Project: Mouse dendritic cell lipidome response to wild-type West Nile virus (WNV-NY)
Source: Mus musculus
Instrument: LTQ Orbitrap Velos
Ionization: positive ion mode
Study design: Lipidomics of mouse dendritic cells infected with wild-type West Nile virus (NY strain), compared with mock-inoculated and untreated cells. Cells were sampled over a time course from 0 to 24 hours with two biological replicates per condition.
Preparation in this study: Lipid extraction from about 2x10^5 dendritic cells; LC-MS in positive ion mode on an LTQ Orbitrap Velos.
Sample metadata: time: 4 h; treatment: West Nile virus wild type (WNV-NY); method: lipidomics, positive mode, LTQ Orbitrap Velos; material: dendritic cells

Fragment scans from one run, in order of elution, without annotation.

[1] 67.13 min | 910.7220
m/z	intensity
516.9702	44
545.2504	37
565.4241	44
658.6772	40
680.6562	37
687.5963	32
701.3901	34
715.3705	34
810.3944	30
841.4475	38
845.5703	32
850.7401	73
892.6744	100
893.6814	93

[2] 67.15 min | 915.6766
m/z	intensity
469.3792	97
639.5476	21
685.5908	23
701.8514	18
760.0482	25
811.7844	19
813.8387	19
830.7288	41
841.8584	24
856.0070	44
859.5522	45
880.2135	32
897.9738	100
904.7928	19

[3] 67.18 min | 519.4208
m/z	intensity
177.1547	7
223.2369	5
241.2039	6
251.2845	6
255.2838	8
256.3187	7
267.2042	7
325.1344	6
407.3359	9
461.2425	11
469.4893	46
470.3434	13
501.4809	100
502.5462	18

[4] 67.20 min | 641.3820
m/z	intensity
195.0518	67
255.2660	17
283.2176	100
284.3149	30
285.2806	18
311.3293	11
312.3027	25
583.5146	23
584.2755	15
605.6194	15
612.9474	10
622.7913	34
623.5897	79
624.4562	45

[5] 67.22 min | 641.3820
m/z	intensity
195.0304	42
255.2426	11
283.2954	100
284.2672	28
285.2484	13
311.3532	17
312.3085	19
313.2903	11
583.5017	22
585.5621	13
605.5812	11
622.9890	22
623.8962	44
624.7916	15

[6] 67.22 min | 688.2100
m/z	intensity
149.0460	39
221.0864	26
225.0451	33
239.0974	25
343.0193	39
357.0714	60
358.0712	27
359.0365	32
360.0320	40
361.0295	100
362.0302	45
363.0270	44
431.0914	36
433.0892	26

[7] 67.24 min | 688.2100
m/z	intensity
343.0117	19
344.0699	11
345.0573	7
355.1807	10
356.1318	7
357.1061	16
357.9984	8
359.1136	12
429.1160	18
430.1671	26
431.1079	100
432.1478	57
433.0964	78
670.8697	11

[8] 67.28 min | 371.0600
m/z	intensity
116.9692	13
159.0166	3
195.0382	100
268.9527	9
311.0001	11
329.0107	14
353.0477	5
371.0583	8

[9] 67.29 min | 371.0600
m/z	intensity
129.0045	8
146.9920	8
195.0656	19
241.0869	8
259.1487	27
268.9253	4
294.9632	11
311.0554	8
328.9918	100
353.0618	17
355.0755	18

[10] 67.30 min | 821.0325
m/z	intensity
184.0753	17
283.2656	4
348.8785	4
353.0473	21
366.8872	16
374.8568	5
450.9825	100
540.8929	23
558.9008	4
584.9565	10
627.0044	15

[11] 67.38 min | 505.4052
m/z	intensity
121.0785	15
221.1974	12
235.2483	31
281.2164	9
337.3572	9
348.3562	18
351.3879	13
423.2621	12
429.3364	13
463.1376	14
469.5280	10
473.1868	10
487.4762	100
488.4227	59

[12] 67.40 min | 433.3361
m/z	intensity
127.0410	71
141.0384	72
148.9737	25
208.9698	3
275.0135	92
289.2443	100
293.1186	36
307.1298	30
318.9559	6
320.9854	36
321.8602	4
322.9095	34
415.3658	23
416.3470	16

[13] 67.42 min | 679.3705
m/z	intensity
400.3354	10
417.1367	5
485.3104	8
551.4326	5
561.3816	5
575.3593	6
591.4526	9
604.8575	5
619.7656	9
621.5735	20
626.4289	5
634.8262	8
661.5119	100
662.5164	56

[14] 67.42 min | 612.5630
m/z	intensity
149.0455	15
221.0858	25
239.0964	19
240.0994	14
285.0115	25
287.0067	14
299.0639	20
355.0747	56
356.0741	45
357.0717	100
499.2455	20
500.2476	100
556.3103	19
594.5843	20

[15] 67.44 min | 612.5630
m/z	intensity
221.1070	8
313.2262	66
339.2725	78
355.1237	37
356.1494	29
357.0889	71
358.0650	11
554.4518	8
555.3763	7
556.3260	50
577.0527	8
577.6631	74
594.6797	48
595.5392	100

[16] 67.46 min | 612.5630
m/z	intensity
255.2723	4
311.3310	5
313.2408	70
339.2507	64
355.0602	23
356.0646	21
357.0954	38
358.1581	7
555.3975	7
556.3550	30
577.5973	66
578.4099	4
594.6988	29
595.5598	100

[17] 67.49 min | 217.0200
m/z	intensity
91.0820	11
97.0952	22
115.1112	17
129.1649	18
142.1201	11
147.1870	13
155.0525	37
157.0853	18
158.0384	21
173.0784	92
181.1860	8
189.0148	16
199.0532	100
200.0373	8

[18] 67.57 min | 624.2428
m/z	intensity
149.0463	70
167.0570	30
221.0863	100
222.0865	44
225.0449	99
226.0453	45
239.0971	81
240.0977	39
281.0536	19
295.1061	37
296.1065	35
299.0645	39
300.0646	29
370.1272	14

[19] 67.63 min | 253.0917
m/z	intensity
59.0738	42
99.0480	13
151.0078	12
174.9602	75
177.0038	81
192.9467	79
195.0222	95
196.9702	20
211.0046	82
217.2181	20
221.1081	9
225.0412	16
235.1547	100
236.2795	7

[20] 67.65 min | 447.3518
m/z	intensity
141.0595	81
149.0096	7
289.0715	100
307.1584	43

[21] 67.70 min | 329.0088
m/z	intensity
98.9852	100
116.9691	14
174.9934	4
195.0380	31
268.2661	17
268.9523	3

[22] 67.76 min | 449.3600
m/z	intensity
95.0865	21
149.0251	100
150.0279	68
151.0284	20
201.0421	12
225.1811	14
225.1936	14
228.7865	15
255.0054	25
300.2770	15
354.3379	16
378.8538	15
431.0158	16

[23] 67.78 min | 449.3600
m/z	intensity
85.1125	40
99.1107	36
141.0498	92
142.1209	66
143.1139	25
289.1304	46
290.1303	99
291.1321	100
307.1877	8
308.2266	32
309.2440	47
413.4496	7
430.7722	12
431.4695	30

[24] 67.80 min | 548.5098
m/z	intensity
251.2028	4
269.2846	4
282.3506	13
293.3289	3
296.1262	4
311.3170	3
312.3194	4
394.4099	3
419.3621	4
475.3304	100
498.5381	4
530.5047	30
531.5328	36
539.8981	3

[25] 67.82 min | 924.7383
m/z	intensity
283.2246	6
607.6290	9
642.7136	11
712.9116	10
733.2168	5
810.8279	6
834.8057	7
866.2920	5
878.8950	7
890.6584	6
906.0710	6
906.9830	33
907.8712	12
924.7354	100

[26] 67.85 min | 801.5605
m/z	intensity
184.1168	7
203.1142	7
219.1961	100
548.4314	4
660.6685	6
728.5664	6
741.8384	4
742.8704	5
766.2352	6
770.7760	4
782.9888	12
783.7561	43
784.5588	29

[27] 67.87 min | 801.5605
m/z	intensity
184.0447	6
203.1209	7
219.1576	100
560.4404	8
660.7014	5
671.9014	4
728.4252	18
741.8323	10
743.3273	4
765.8231	6
782.9473	10
783.7697	38
784.5933	30
785.3835	9

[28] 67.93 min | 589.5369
m/z	intensity
221.2122	9
269.3014	10
291.2199	11
307.3210	34
308.3051	13
309.3846	16
325.4025	12
327.1365	13
531.5803	30
543.6055	9
544.8691	27
571.6194	100
572.6918	24
573.6332	9

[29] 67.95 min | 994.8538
m/z	intensity
259.0680	24
413.3932	40
490.9998	30
573.5974	27
735.3669	22
743.3842	45
763.6257	33
790.7592	21
929.4946	22
935.5299	22
949.7880	19
950.7859	26
976.9119	100
985.9229	26

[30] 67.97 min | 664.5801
m/z	intensity
156.9635	11
158.9790	16
174.9742	22
309.2816	11
311.2975	9
393.2538	8
395.2681	72
495.2705	20
496.2744	54
551.3330	12
552.3370	50
608.4001	18
629.5401	15
647.5523	100

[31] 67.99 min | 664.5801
m/z	intensity
470.3455	6
552.3684	6
607.5228	7
608.4100	46
629.5456	100
646.5888	53
647.5298	29

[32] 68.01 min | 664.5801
m/z	intensity
470.3895	5
552.3580	6
607.4350	8
608.4666	44
629.5737	100
646.6287	46
647.5742	30

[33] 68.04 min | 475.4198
m/z	intensity
113.0607	11
141.1074	37
149.1152	24
155.1624	19
289.0890	35
303.2225	18
307.1959	23
317.1893	40
335.2356	17
419.4326	72
433.3673	13
457.4962	52
458.2630	29
475.4238	100

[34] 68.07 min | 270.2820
m/z	intensity
157.1852	9
158.9015	15
181.1851	7
192.0238	7
193.1368	7
196.1814	8
197.1902	12
210.2260	18
212.1433	10
220.2434	9
228.1642	10
242.2233	11
252.1648	100
253.1302	54

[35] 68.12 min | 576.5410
m/z	intensity
97.1021	91
99.0138	55
99.9358	63
121.1014	69
182.1226	69
211.1681	57
269.9532	64
294.7057	67
309.3255	100
336.7091	55
388.7207	57
541.5811	61
567.6929	58

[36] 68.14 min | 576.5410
m/z	intensity
309.3445	27
340.2813	12
346.2969	15
377.2702	11
445.3924	13
476.2600	14
499.2863	11
503.3115	11
518.4731	15
520.6674	22
531.5239	23
558.5232	71
559.4195	100
560.5087	19

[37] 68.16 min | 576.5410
m/z	intensity
265.2782	10
282.2699	20
293.3435	9
294.2607	14
309.1817	14
310.2445	21
339.3827	24
381.3088	12
479.4462	10
531.4889	19
557.8457	9
558.6252	100
559.4950	74
560.7305	13

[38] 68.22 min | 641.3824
m/z	intensity
109.1031	6
113.1434	6
199.2426	6
231.7613	6
255.2351	11
269.2555	7
283.2655	100
284.2684	27
297.2806	8
311.2977	31
312.2986	15
575.1313	6
583.4930	13
585.2559	7

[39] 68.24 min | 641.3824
m/z	intensity
194.9876	56
255.2970	9
283.2556	100
284.3575	25
297.3657	9
385.4192	11
389.4759	11
455.2705	9
583.5112	85
585.5004	18
605.8677	8
622.7634	68
623.7303	100
624.6558	51

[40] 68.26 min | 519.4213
m/z	intensity
109.1479	7
197.2384	9
231.2874	8
235.2889	10
313.2965	7
359.4316	9
459.5009	8
467.6623	12
469.4661	57
470.5236	11
483.5427	11
501.4287	100
502.4114	20
503.4227	13

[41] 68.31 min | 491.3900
m/z	intensity
97.1031	6
116.9691	29
124.9022	5
165.0506	5
195.0381	100
209.8079	5
223.8795	5
274.0305	6
279.0129	5
290.8676	6
311.0363	5
437.3107	6
441.4493	11
454.9835	16

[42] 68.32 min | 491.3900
m/z	intensity
239.2774	8
281.3084	7
291.2731	8
365.3354	8
397.0357	7
419.3464	7
431.2676	16
441.5127	19
449.9500	13
452.9908	20
455.0649	49
455.9991	9
473.3789	100
474.3043	23

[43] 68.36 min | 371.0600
m/z	intensity
116.9692	13
195.0381	100
268.9525	8
310.9999	11
329.0105	14
353.0473	4
371.0581	7

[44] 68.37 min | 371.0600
m/z	intensity
129.0354	7
147.0474	6
195.0361	19
241.1642	5
259.1602	22
268.8767	3
294.9907	8
310.9813	9
329.0187	100
353.0461	17
355.0887	19

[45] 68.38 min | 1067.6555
m/z	intensity
787.3359	5
843.4017	41
899.4650	63
955.5283	100
1011.5897	24

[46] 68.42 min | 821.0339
m/z	intensity
184.0746	6
334.9219	6
348.8753	5
353.0471	21
366.8879	13
374.8566	5
450.9826	100
540.8928	26
558.9006	5
584.9540	9
627.0037	14

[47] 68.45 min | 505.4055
m/z	intensity
108.0456	95
129.0085	100
142.9415	87
228.9239	82
259.2428	80
263.1543	78
300.3011	86
329.6568	85
385.1317	100
404.8913	91
452.2716	80

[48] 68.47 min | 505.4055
m/z	intensity
203.1738	17
217.1834	15
251.0889	12
253.0624	13
261.2455	12
367.3532	10
429.3915	25
445.2737	15
446.2767	16
456.5042	27
469.4884	13
487.5143	100
488.4071	50
497.2355	31

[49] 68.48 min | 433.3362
m/z	intensity
85.0892	47
127.0956	64
141.0780	75
149.0515	30
275.1149	96
289.1041	100
293.1946	35
307.1802	30
319.0626	5
320.9821	26
322.9451	18
377.2422	6
415.3193	22
416.2781	13

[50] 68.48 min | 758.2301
m/z	intensity
149.0463	55
167.0571	24
221.0864	31
225.0450	31
239.0972	26
281.0540	45
285.0125	12
299.0648	100
341.0212	29
344.9796	17
355.0733	44
359.0317	71
415.0407	50
429.0928	19

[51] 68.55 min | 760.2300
m/z	intensity
149.0463	63
184.0751	99
221.0863	37
281.0538	44
299.0647	100
300.0648	37
301.0618	51
355.0733	41
357.0711	35
359.0317	56
361.0297	42
415.0406	34
417.0388	53
431.0910	31

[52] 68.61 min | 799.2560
m/z	intensity
95.0868	4
105.0632	4
157.1968	5
184.0750	100
311.0642	13
331.0242	5
409.1017	4
448.8778	4
476.4745	4
587.5980	4
771.7156	4

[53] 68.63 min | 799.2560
m/z	intensity
184.0748	54
525.5699	10
547.4253	32
737.1367	15
738.5507	16
739.6460	29
740.9801	11
741.8041	10
764.7402	23
765.7009	46
766.5878	41
780.7656	68
781.8052	100
782.6987	33

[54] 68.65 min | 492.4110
m/z	intensity
403.3700	3
421.4453	3
439.5177	6
443.4113	6
447.3515	13
448.3394	100
454.9742	3
475.4004	15
476.4079	4

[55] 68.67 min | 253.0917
m/z	intensity
151.1278	13
165.1636	7
167.2005	8
175.0450	16
177.2121	12
179.1750	7
192.9955	100
195.0508	71
197.2054	13
211.0063	87
217.2717	28
225.2005	8
235.1800	98
236.1367	9

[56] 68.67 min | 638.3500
m/z	intensity
283.2657	47
311.2972	45
337.0261	10
393.0903	18
394.0934	13
470.1218	5
525.1857	12
526.1872	38
581.2491	13
582.2514	100

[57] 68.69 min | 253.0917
m/z	intensity
109.1288	8
164.9348	6
169.1594	11
175.0350	17
177.0032	16
178.8577	6
192.9718	81
193.9047	7
195.0437	52
197.0917	8
207.2544	11
211.0697	69
221.2048	14
235.1584	100

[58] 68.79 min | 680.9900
m/z	intensity
116.9691	30
119.0087	4
169.9760	5
171.0805	4
195.0378	100
239.7421	5
450.9828	30
624.2310	4

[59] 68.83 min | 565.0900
m/z	intensity
244.1937	19
281.2679	91
299.3221	24
309.2707	70
310.3767	19
327.3894	33
335.2261	12
371.0308	62
453.2977	6
505.4329	9
509.1763	100
546.6124	33
547.5305	61
548.3389	25

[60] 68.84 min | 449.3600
m/z	intensity
95.0861	14
99.9882	13
134.8538	13
149.0249	100
150.0282	65
151.0297	26
152.0221	14
191.8846	12
213.9456	15
245.2262	15
255.0046	32
424.2045	16
